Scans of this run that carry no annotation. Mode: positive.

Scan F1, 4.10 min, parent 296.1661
124.076: 100 / 125.083: 43 / 110.059: 42 / 285.158: 26 / 164.071: 20 / 136.074: 16 / 283.140: 16 / 211.124: 15 / 96.080: 12 / 286.162: 12 / 270.135: 8 / 126.086: 8 / 214.916: 8 / 225.140: 8 / 271.147: 7 / 269.127: 7 / 250.937: 5 / 284.156: 5 / 180.100: 5 / 265.127: 5 / 173.108: 4 / 285.197: 4 / 80.050: 4 / 84.959: 4 / 271.107: 4 / 121.088: 4 / 111.061: 4 / 107.068: 4 / 208.029: 4 / 109.085: 4 / 210.113: 4 / 120.080: 3 / 148.081: 3 / 217.095: 3 / 134.059: 3 / 262.138: 3

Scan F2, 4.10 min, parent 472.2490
180.101: 100 / 345.142: 21 / 181.104: 20 / 168.064: 19 / 347.160: 17 / 124.076: 14 / 303.163: 10 / 348.169: 8 / 469.316: 6 / 346.148: 6 / 344.169: 6 / 434.166: 5 / 130.064: 5 / 189.115: 5 / 166.085: 5 / 148.081: 5 / 273.158: 4 / 301.154: 4 / 267.115: 4 / 176.085: 4 / 470.269: 4

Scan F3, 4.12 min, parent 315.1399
125.084: 100 / 124.075: 73 / 126.090: 59 / 110.059: 27 / 209.068: 15 / 127.094: 12 / 206.043: 10 / 309.088: 10 / 200.062: 9 / 204.028: 9 / 166.071: 7 / 253.097: 6 / 82.068: 6 / 265.107: 6 / 232.098: 6 / 106.068: 6

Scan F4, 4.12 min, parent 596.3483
344.172: 100 / 343.165: 45 / 593.332: 35 / 345.174: 33 / 468.249: 23 / 469.255: 20 / 594.335: 15 / 470.260: 6 / 346.178: 4 / 467.238: 1 / 271.143: 1 / 325.154: 1

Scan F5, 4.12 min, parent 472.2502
180.100: 100 / 124.076: 22 / 345.145: 17 / 86.096: 12 / 347.159: 8 / 343.173: 8 / 470.317: 6 / 228.109: 5 / 286.151: 5 / 348.166: 5 / 346.143: 5 / 181.101: 5 / 199.182: 5 / 382.118: 4 / 333.172: 4 / 358.126: 4 / 290.122: 4 / 415.663: 4

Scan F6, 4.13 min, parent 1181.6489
591.318: 100 / 592.321: 36 / 593.327: 14 / 594.330: 3

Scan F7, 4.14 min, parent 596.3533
344.172: 100 / 343.165: 43 / 593.330: 35 / 345.174: 34 / 469.255: 19 / 468.249: 19 / 594.335: 14 / 470.262: 10 / 346.178: 6 / 471.265: 3 / 596.349: 2 / 467.238: 2 / 271.145: 1 / 285.159: 1

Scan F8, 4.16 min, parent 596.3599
344.172: 100 / 343.165: 44 / 345.175: 42 / 593.332: 23 / 470.264: 20 / 469.255: 16 / 468.247: 14 / 594.334: 11 / 346.178: 6 / 471.266: 5 / 271.145: 1 / 467.239: 1 / 285.161: 1

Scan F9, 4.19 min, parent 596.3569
344.172: 100 / 345.174: 48 / 343.164: 45 / 593.331: 27 / 470.264: 27 / 469.253: 15 / 468.249: 13 / 594.335: 10 / 346.178: 7 / 596.351: 5 / 471.266: 5 / 467.236: 1 / 86.095: 1 / 166.087: 1 / 180.103: 1

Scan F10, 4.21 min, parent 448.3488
430.332: 100 / 431.336: 37 / 128.071: 31 / 100.076: 16 / 161.132: 10 / 110.069: 7 / 273.224: 7 / 156.075: 6 / 432.335: 6 / 331.133: 6 / 209.132: 5 / 415.216: 5 / 211.091: 5 / 193.120: 5 / 430.768: 5 / 124.075: 5 / 258.137: 5 / 138.095: 5 / 356.253: 4

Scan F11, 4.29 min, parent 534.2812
465.252: 100 / 429.232: 83 / 447.242: 81 / 483.261: 56 / 411.219: 43 / 466.253: 27 / 448.245: 27 / 430.234: 22 / 511.261: 20 / 484.264: 16 / 483.358: 13 / 412.220: 13 / 493.246: 13 / 393.209: 10 / 512.262: 9 / 449.246: 7 / 481.250: 6 / 408.110: 5 / 501.273: 5 / 84.080: 5 / 147.113: 5 / 431.231: 5 / 487.257: 5 / 467.264: 5 / 494.254: 4 / 337.252: 4 / 129.100: 3 / 107.085: 3 / 483.188: 3 / 447.166: 3 / 519.381: 3 / 142.936: 3 / 451.240: 3 / 515.249: 3 / 485.264: 3 / 213.130: 3

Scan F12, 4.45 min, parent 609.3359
180.101: 100 / 303.170: 83 / 304.174: 14 / 484.243: 11 / 181.104: 11 / 124.075: 10 / 358.187: 6 / 182.080: 6 / 357.178: 6 / 347.161: 4 / 301.156: 4 / 409.211: 4 / 166.086: 3 / 164.070: 3 / 177.949: 2 / 398.651: 2 / 543.189: 2 / 427.220: 2 / 287.139: 2 / 411.223: 2 / 318.150: 2 / 359.192: 2 / 525.182: 2 / 482.265: 2 / 361.171: 2 / 315.134: 2 / 467.215: 2 / 460.778: 2 / 466.230: 2 / 609.337: 2 / 305.147: 2 / 486.267: 2 / 213.967: 1

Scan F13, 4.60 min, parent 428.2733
355.263: 100 / 356.266: 29 / 373.274: 18 / 245.153: 11 / 235.169: 9 / 338.253: 8 / 411.222: 8 / 319.239: 8 / 374.276: 7 / 213.166: 7 / 337.254: 7 / 325.253: 7 / 209.152: 6 / 357.268: 5 / 413.268: 4 / 371.259: 4 / 201.162: 4 / 193.126: 4 / 145.103: 4 / 412.222: 4 / 227.181: 4 / 411.453: 4 / 207.141: 3 / 171.118: 3 / 119.083: 3 / 267.175: 3 / 295.201: 3 / 135.083: 3 / 295.236: 3 / 255.214: 3 / 275.051: 3 / 299.196: 3

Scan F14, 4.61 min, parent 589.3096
464.218: 100 / 465.224: 78 / 466.231: 52 / 348.207: 20 / 421.235: 18 / 406.211: 17 / 589.303: 16 / 467.237: 14 / 299.140: 14 / 392.197: 13 / 346.191: 8 / 447.216: 8 / 422.240: 8 / 405.204: 6 / 343.164: 6 / 349.209: 6 / 393.201: 5 / 301.155: 4 / 462.202: 4 / 333.185: 4 / 407.219: 4 / 347.192: 3 / 448.220: 3 / 463.210: 2 / 468.238: 2 / 493.187: 2 / 297.124: 2 / 300.141: 2 / 413.237: 2 / 449.239: 2 / 419.223: 2 / 420.240: 2 / 464.164: 2 / 344.173: 1 / 394.219: 1 / 404.195: 1

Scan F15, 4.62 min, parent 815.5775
407.278: 100 / 389.270: 94 / 371.256: 67 / 355.263: 55 / 390.273: 37 / 408.282: 30 / 373.275: 28 / 356.268: 23 / 372.261: 18 / 353.249: 17 / 325.252: 12 / 354.250: 12 / 374.274: 10 / 335.236: 7 / 391.277: 6 / 307.240: 4 / 360.162: 4 / 208.102: 4 / 159.119: 4 / 591.305: 4 / 429.251: 4 / 481.246: 4 / 343.255: 4 / 337.252: 3 / 116.071: 3 / 326.250: 3

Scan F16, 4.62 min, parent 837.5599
429.261: 100 / 430.264: 28 / 431.276: 23 / 432.280: 3 / 449.294: 3 / 427.264: 2 / 447.272: 1 / 418.230: 1 / 426.270: 1 / 448.290: 1 / 429.187: 1 / 428.266: 1 / 483.276: 1 / 563.295: 1 / 817.520: 1 / 365.182: 1

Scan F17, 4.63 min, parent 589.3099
464.218: 100 / 465.224: 94 / 466.231: 53 / 589.302: 27 / 421.236: 24 / 348.207: 22 / 406.212: 18 / 392.198: 15 / 346.192: 11 / 299.139: 11 / 467.237: 10 / 447.215: 9 / 422.238: 8 / 405.206: 7 / 349.211: 5 / 333.185: 5 / 407.216: 4 / 393.205: 3 / 300.140: 3 / 347.198: 3 / 343.165: 3 / 301.152: 3 / 404.201: 2 / 448.215: 2 / 344.170: 2 / 362.222: 2 / 572.287: 2 / 462.199: 2 / 468.242: 2 / 571.294: 2 / 423.236: 1 / 450.211: 1 / 420.231: 1 / 429.199: 1 / 463.216: 1 / 334.186: 1

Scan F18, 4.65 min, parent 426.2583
371.259: 100 / 353.247: 80 / 389.267: 42 / 372.260: 38 / 335.236: 36 / 354.252: 32 / 407.229: 23 / 213.166: 21 / 211.149: 19 / 195.144: 19 / 323.237: 17 / 390.272: 16 / 317.228: 16 / 423.316: 16 / 373.270: 16 / 337.249: 15 / 301.158: 15 / 398.233: 13 / 407.731: 13 / 261.184: 12 / 355.264: 12 / 369.244: 12 / 220.923: 12 / 325.250: 12 / 391.208: 12 / 370.237: 12 / 187.113: 11 / 125.073: 10 / 424.247: 10 / 254.162: 10 / 373.209: 10

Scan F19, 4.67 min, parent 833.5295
427.245: 100 / 428.249: 28 / 429.257: 20 / 445.256: 5 / 447.267: 4 / 431.272: 4 / 591.320: 3 / 719.169: 3 / 392.033: 2 / 745.079: 2

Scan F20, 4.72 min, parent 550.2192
447.241: 100 / 527.204: 58 / 411.225: 54 / 509.187: 53 / 448.246: 34 / 175.119: 30 / 545.203: 30 / 528.205: 28 / 429.230: 25 / 547.366: 25 / 107.082: 20 / 532.386: 19 / 412.221: 19 / 395.224: 18 / 115.086: 17 / 531.404: 16 / 465.250: 16 / 149.095: 15 / 497.357: 14 / 295.221: 14 / 290.211: 14 / 203.186: 13 / 533.283: 13 / 529.213: 12 / 529.289: 12 / 166.087: 12

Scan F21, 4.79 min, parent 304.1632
243.149: 100 / 148.076: 29 / 244.153: 24 / 166.085: 20 / 124.077: 13 / 230.142: 10 / 228.121: 7 / 240.139: 6 / 215.152: 5 / 215.119: 5 / 150.092: 5 / 167.087: 5 / 132.050: 5 / 260.125: 5 / 201.139: 4 / 285.157: 4 / 174.093: 4 / 198.129: 4 / 268.131: 3 / 274.127: 3 / 284.871: 3 / 214.111: 3 / 162.091: 3 / 202.128: 3

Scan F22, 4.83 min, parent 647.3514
522.259: 100 / 397.174: 46 / 399.193: 40 / 234.111: 34 / 524.273: 26 / 523.261: 21 / 381.182: 18 / 398.179: 17 / 359.197: 15 / 644.012: 14 / 343.156: 11 / 355.153: 9 / 462.236: 9 / 400.192: 8 / 525.276: 8 / 527.205: 5 / 526.415: 5 / 494.243: 5 / 463.244: 5 / 522.201: 5 / 592.317: 5 / 529.212: 5 / 357.185: 5 / 361.284: 5 / 482.187: 4 / 515.223: 4 / 591.327: 4 / 401.286: 4 / 606.212: 4

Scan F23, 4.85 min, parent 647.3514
522.261: 100 / 397.176: 46 / 234.112: 38 / 399.192: 34 / 524.275: 33 / 523.262: 25 / 359.197: 23 / 398.184: 19 / 381.178: 18 / 235.112: 10 / 343.164: 9 / 400.208: 9 / 647.344: 9 / 645.281: 8 / 192.102: 8 / 382.181: 8 / 355.167: 8 / 525.278: 6 / 645.017: 6 / 110.072: 6 / 236.127: 6 / 226.150: 6 / 385.175: 5 / 313.152: 5 / 462.233: 5 / 464.215: 5 / 327.170: 5 / 279.149: 4 / 363.122: 4 / 325.153: 4 / 619.246: 4 / 626.226: 4 / 509.354: 4

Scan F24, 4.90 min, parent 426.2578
353.248: 100 / 371.258: 40 / 335.236: 36 / 354.252: 26 / 372.262: 13 / 408.245: 12 / 245.153: 11 / 399.238: 10 / 417.245: 9 / 271.171: 9 / 336.239: 9 / 408.742: 8 / 389.266: 7 / 409.206: 7 / 317.228: 7 / 307.244: 7 / 399.738: 7 / 243.139: 7 / 390.230: 6 / 417.750: 6 / 355.252: 5 / 253.158: 5 / 227.144: 4 / 390.734: 4 / 285.185: 4 / 297.188: 4 / 311.198: 4 / 95.085: 3 / 272.168: 3 / 157.099: 3 / 246.158: 3 / 235.147: 3 / 390.270: 3 / 209.131: 3 / 211.149: 3 / 239.143: 3

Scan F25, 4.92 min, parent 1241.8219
835.533: 100 / 429.261: 65 / 836.536: 58 / 430.265: 18 / 837.541: 17 / 833.517: 15 / 427.247: 8 / 834.518: 8 / 629.391: 6 / 629.893: 5 / 447.272: 3 / 431.267: 3 / 838.540: 2 / 425.305: 2 / 630.395: 2 / 628.885: 2 / 424.301: 1 / 814.549: 1 / 407.285: 1 / 840.542: 1 / 831.507: 1 / 837.435: 1 / 628.376: 1

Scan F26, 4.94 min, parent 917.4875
917.477: 100 / 561.202: 48 / 517.225: 43 / 543.190: 42 / 915.454: 16 / 357.277: 15 / 819.505: 15 / 429.257: 14 / 562.214: 14 / 579.214: 13 / 529.215: 11 / 820.520: 11 / 511.201: 8 / 874.477: 7 / 873.487: 6 / 821.511: 6 / 507.301: 5 / 491.260: 5 / 542.181: 5 / 518.232: 5 / 544.211: 5 / 513.259: 4 / 549.205: 4 / 720.316: 4 / 525.187: 4 / 509.211: 4 / 896.453: 4

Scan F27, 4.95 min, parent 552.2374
413.236: 100 / 511.203: 72 / 493.195: 51 / 529.214: 50 / 431.246: 43 / 395.225: 39 / 414.237: 21 / 449.257: 20 / 512.209: 18 / 530.221: 16 / 494.196: 15 / 396.235: 10 / 450.260: 10 / 463.234: 10 / 133.084: 9 / 432.252: 9 / 547.226: 8 / 513.197: 7 / 289.155: 7 / 475.179: 7 / 397.235: 7 / 481.244: 6 / 495.178: 6 / 445.224: 6 / 89.059: 5 / 505.193: 5 / 531.206: 5 / 109.101: 5 / 154.934: 4 / 80.053: 4 / 144.079: 4 / 436.223: 4 / 349.174: 4 / 161.134: 3 / 513.276: 3 / 107.084: 3

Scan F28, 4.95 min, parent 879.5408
407.279: 100 / 389.269: 99 / 353.247: 55 / 408.280: 39 / 371.256: 27 / 877.445: 21 / 405.260: 20 / 390.274: 18 / 357.276: 17 / 369.241: 13 / 387.249: 9 / 354.251: 9 / 175.097: 9 / 429.262: 8 / 221.136: 7 / 391.278: 7 / 388.268: 7 / 631.305: 7 / 133.086: 6 / 406.270: 6 / 752.357: 6 / 837.511: 6 / 372.263: 5 / 555.176: 5 / 447.269: 5 / 649.786: 5 / 610.204: 5 / 232.132: 4 / 409.278: 4 / 473.336: 4 / 166.087: 4 / 479.261: 4 / 370.241: 4 / 587.277: 4 / 875.498: 4

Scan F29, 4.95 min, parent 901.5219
429.262: 100 / 430.262: 26 / 427.245: 15 / 428.252: 7 / 397.274: 7 / 447.272: 6 / 431.274: 5 / 451.245: 5 / 491.299: 4 / 448.265: 3 / 398.274: 3 / 803.529: 2 / 804.545: 2 / 852.503: 2 / 698.353: 2 / 445.262: 2 / 390.271: 2 / 896.166: 2 / 235.791: 2

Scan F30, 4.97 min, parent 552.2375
413.237: 100 / 395.224: 65 / 511.202: 58 / 529.212: 52 / 493.193: 41 / 431.247: 38 / 449.260: 25 / 432.252: 23 / 414.239: 23 / 512.201: 23 / 396.231: 19 / 530.221: 17 / 450.260: 11 / 433.250: 10 / 303.127: 9 / 201.163: 8 / 495.194: 8 / 89.060: 7 / 531.219: 7 / 494.194: 7 / 73.027: 6 / 236.973: 6 / 317.126: 6 / 287.128: 6 / 229.155: 6 / 137.061: 5 / 172.940: 5 / 340.908: 5 / 467.261: 5 / 175.107: 5 / 373.275: 5 / 389.092: 5 / 189.110: 5 / 208.176: 5 / 357.279: 5 / 486.219: 5

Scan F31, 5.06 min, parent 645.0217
359.198: 100 / 234.113: 76 / 645.029: 56 / 124.078: 45 / 133.085: 37 / 301.159: 25 / 523.280: 23 / 531.343: 23 / 299.178: 22 / 569.945: 22 / 506.264: 20

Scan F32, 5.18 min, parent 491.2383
445.227: 100 / 463.234: 89 / 464.240: 35 / 446.227: 25 / 427.212: 9 / 447.233: 9 / 489.285: 8 / 451.243: 6 / 143.085: 6 / 81.069: 5 / 279.148: 5 / 429.250: 5 / 335.162: 5 / 425.845: 5 / 428.225: 4 / 433.229: 4 / 353.253: 4

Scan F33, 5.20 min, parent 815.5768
355.263: 100 / 373.274: 99 / 356.267: 24 / 374.276: 23 / 371.258: 13 / 372.263: 4 / 391.284: 4 / 375.282: 3 / 337.252: 3 / 353.246: 3 / 357.270: 2 / 799.574: 2 / 245.155: 2 / 389.268: 1 / 354.257: 1

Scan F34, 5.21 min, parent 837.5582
431.277: 100 / 432.281: 25 / 429.262: 16 / 373.273: 16 / 355.263: 12 / 426.320: 9 / 449.287: 6 / 374.278: 5 / 430.266: 4 / 356.267: 3 / 427.327: 2 / 433.282: 2 / 391.285: 2 / 450.292: 1

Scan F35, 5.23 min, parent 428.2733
355.263: 100 / 356.267: 29 / 373.273: 11 / 337.255: 5 / 357.269: 5 / 245.153: 5 / 213.164: 4 / 374.275: 2 / 199.146: 2 / 147.118: 2 / 145.101: 2 / 247.168: 2 / 319.242: 2 / 259.169: 2 / 261.185: 2 / 207.136: 2 / 161.132: 2 / 227.180: 2 / 227.144: 1 / 254.202: 1 / 159.117: 1 / 241.196: 1 / 287.202: 1 / 273.186: 1 / 214.167: 1

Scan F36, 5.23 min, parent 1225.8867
817.583: 100 / 373.274: 58 / 818.586: 54 / 819.591: 17 / 374.277: 15 / 355.263: 14 / 799.572: 14 / 800.573: 10 / 391.283: 7 / 782.564: 4 / 820.592: 3 / 801.577: 2 / 781.561: 2 / 392.289: 2 / 375.282: 2 / 356.269: 2 / 431.273: 2 / 783.573: 1 / 409.300: 1

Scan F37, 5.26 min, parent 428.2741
355.263: 100 / 356.267: 28 / 373.271: 12 / 227.177: 3 / 161.130: 3 / 245.158: 3 / 337.252: 3 / 338.260: 3 / 357.266: 2 / 261.186: 2 / 159.116: 2 / 199.146: 2 / 259.173: 2 / 319.241: 2 / 313.218: 2 / 411.224: 2 / 127.078: 2 / 147.114: 2 / 207.139: 2 / 227.142: 2 / 254.200: 1 / 320.250: 1 / 209.133: 1 / 213.162: 1 / 356.223: 1 / 93.069: 1 / 193.121: 1 / 247.171: 1 / 131.084: 1 / 394.213: 1 / 109.102: 1 / 157.096: 1 / 177.164: 1 / 81.072: 1 / 211.140: 1 / 273.189: 1

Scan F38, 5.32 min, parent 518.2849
449.258: 100 / 431.248: 88 / 413.235: 76 / 395.223: 38 / 450.263: 28 / 414.240: 26 / 432.250: 16 / 467.268: 12 / 396.223: 6 / 433.241: 4 / 459.248: 4 / 449.207: 4 / 452.266: 4 / 477.252: 3 / 161.129: 3 / 128.952: 3 / 516.313: 3 / 277.141: 3 / 515.314: 3 / 468.250: 3 / 486.324: 3 / 276.201: 3 / 371.222: 3 / 322.264: 3 / 148.058: 3 / 273.128: 3 / 451.266: 2 / 397.239: 2 / 455.155: 2

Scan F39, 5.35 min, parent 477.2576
431.245: 100 / 395.226: 56 / 413.236: 52 / 449.259: 51 / 467.270: 35 / 432.252: 29 / 414.240: 22 / 475.340: 22 / 450.263: 11 / 396.227: 10 / 468.272: 9 / 469.265: 6 / 415.243: 5 / 433.259: 5 / 135.117: 4 / 153.059: 4 / 415.280: 4 / 121.100: 4 / 398.226: 4 / 80.949: 3 / 119.087: 3 / 343.167: 3 / 357.273: 3 / 347.241: 3 / 297.179: 3 / 213.050: 3 / 148.077: 3 / 451.263: 3 / 462.187: 3 / 227.138: 3 / 193.063: 3 / 267.116: 3 / 178.101: 3 / 435.276: 3

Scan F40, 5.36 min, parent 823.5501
823.540: 100 / 467.268: 94 / 449.257: 50 / 357.278: 45 / 431.247: 42 / 468.271: 26 / 805.528: 17 / 432.248: 15 / 413.236: 12 / 358.282: 12 / 450.266: 11 / 806.539: 10 / 787.515: 9 / 788.523: 8 / 469.268: 6 / 485.275: 5 / 414.242: 5 / 807.541: 4 / 769.516: 3 / 429.255: 3 / 471.259: 3 / 451.261: 3 / 359.281: 2 / 770.507: 2 / 771.527: 2 / 201.163: 2 / 355.269: 2 / 149.132: 2 / 161.132: 2 / 321.252: 2 / 433.248: 2 / 573.367: 2 / 415.287: 1 / 760.433: 1 / 560.869: 1 / 181.114: 1

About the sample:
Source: Homo sapiens
Acquired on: maXis
Study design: Untargeted metabolomics of human fecal samples from people with inflammatory bowel disease (Crohn's disease, ulcerative colitis) and healthy people, to relate metabolite profiles to disease group and severity. Runs include extraction blanks, no-injection blanks and standard mixes.
Preparation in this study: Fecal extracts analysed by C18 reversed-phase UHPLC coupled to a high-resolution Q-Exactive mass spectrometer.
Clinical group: Crohn's disease
Material: feces
Dataset: IBD Severity Part 2 Human Samples
Tags: Human, IBD, Fecal, Serum
Repository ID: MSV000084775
